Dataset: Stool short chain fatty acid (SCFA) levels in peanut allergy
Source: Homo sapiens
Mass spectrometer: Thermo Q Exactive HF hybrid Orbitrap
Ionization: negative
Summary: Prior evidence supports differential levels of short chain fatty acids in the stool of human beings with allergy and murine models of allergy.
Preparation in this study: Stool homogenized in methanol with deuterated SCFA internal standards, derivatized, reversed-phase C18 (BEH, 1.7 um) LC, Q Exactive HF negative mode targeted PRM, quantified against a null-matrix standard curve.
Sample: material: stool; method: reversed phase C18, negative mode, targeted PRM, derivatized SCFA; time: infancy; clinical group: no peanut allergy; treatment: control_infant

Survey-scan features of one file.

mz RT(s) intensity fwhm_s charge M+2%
487.1957 614 5.1e3 3 - -
248.8913 614 4.9e3 3 - -
433.8375 614 4.8e3 51 - -
387.8768 614 4.8e3 2 - -
196.9463 614 6.5e3 1 - -
355.8559 614 4.8e3 10 - -
161.0350 615 1.7e4 3 - -
338.1920 615 1.1e4 3 - -
351.9014 615 6.7e3 29 - -
301.9348 615 6.3e3 38 - -
202.9607 615 5.0e3 29 - -
170.8703 615 5.0e3 13 - -
345.8648 615 4.8e3 12 - -
284.9324 616 5.3e3 15 - -
194.9664 616 4.8e3 10 - -
196.9466 616 7.8e3 3 - -
174.9153 616 1.8e4 5 - -
319.0961 616 4.9e3 3 - -
215.0098 617 1.9e4 2 - -
425.0862 617 8.5e3 2 - -
173.9441 617 5.7e3 31 - -
219.9597 617 5.7e3 2 - -
420.8605 617 5.5e3 6 - -
317.8927 617 5.0e3 9 - -
217.9628 617 1.3e4 3 - -
363.8893 617 5.9e3 8 - -
293.1798 617 5.6e3 43 - -
290.8739 617 6.4e3 30 - -
160.8414 617 5.8e3 64 - -
247.9627 617 5.1e3 17 - -
174.9972 617 1.9e4 5 - -
381.0888 617 1.4e4 3 - -
156.8947 617 5.8e3 2 - -
289.8907 617 5.3e3 12 - -
315.0742 618 9.3e3 3 - -
450.1990 618 7.9e3 2 - -
378.0699 618 6.9e3 2 - -
326.8550 618 5.1e3 33 - -
180.9304 619 8.2e3 4 - -
267.8872 619 6.1e3 20 - -
196.9458 619 7.4e3 3 - -
316.8878 619 5.0e3 9 - -
318.1464 619 6.6e3 2 - -
210.9292 619 5.5e3 2 - -
157.0863 619 5.1e3 3 - -
164.8968 619 5.0e3 5 - -
167.8361 619 4.8e3 8 - -
471.2431 620 1.1e4 3 1 -
339.9124 620 1.0e4 10 - -
164.8969 620 5.0e3 7 - -
181.0161 620 9.3e3 9 - -
174.9965 621 1.9e4 4 - -
235.9909 621 1.3e4 8 - -
352.8727 621 5.8e3 41 - -
241.1447 621 5.4e3 7 - -
478.8662 621 5.6e3 7 - -
162.8384 621 5.2e3 16 - -
215.0513 622 2.6e4 6 - -
329.2340 622 8.7e3 3 - -
261.1892 622 9.9e3 4 - -
261.9197 622 6.6e3 6 - -
191.9299 622 5.7e3 13 - -
387.8768 622 5.6e3 15 - -
173.1179 623 1.6e4 7 - -
250.0472 623 9.1e3 3 - -
311.8524 623 4.9e3 62 - -
168.9233 623 4.8e3 21 - -
339.9119 623 7.1e3 3 - -
380.9235 623 5.2e3 15 - -
375.8445 623 5.0e3 18 - -
285.2076 623 5.0e3 14 - -
363.8894 623 5.0e3 8 - -
379.0805 624 1.4e4 2 - -
401.8832 624 5.6e3 12 - -
308.9076 624 5.4e3 11 - -
442.0762 624 5.3e3 2 - -
235.9894 624 1.1e4 3 - -
181.0157 624 8.1e3 4 - -
217.1445 624 7.7e3 9 - -
199.1337 625 8.3e3 8 - -
339.9116 625 7.9e3 4 - -
364.8786 625 5.1e3 22 - -
215.0098 625 1.9e4 1 - -
242.8756 625 7.0e3 4 - -
420.1688 625 2.9e4 3 1 -
493.2253 625 2.1e4 3 1 -
174.9143 626 1.9e4 15 - -
327.2183 626 1.3e4 3 - -
411.8556 626 6.0e3 8 - -
191.9314 627 6.0e3 10 - -
316.8878 627 5.0e3 15 - -
196.9466 627 7.7e3 11 - -
174.9976 627 1.6e4 2 - -
181.0168 627 8.0e3 3 - -
397.1169 628 1.1e4 4 - -
325.1486 628 7.2e3 8 - -
447.1280 628 1.2e4 3 - -
221.0819 628 8.7e3 5 - -
339.9120 628 6.9e3 3 - -
174.9959 629 1.7e4 7 - -
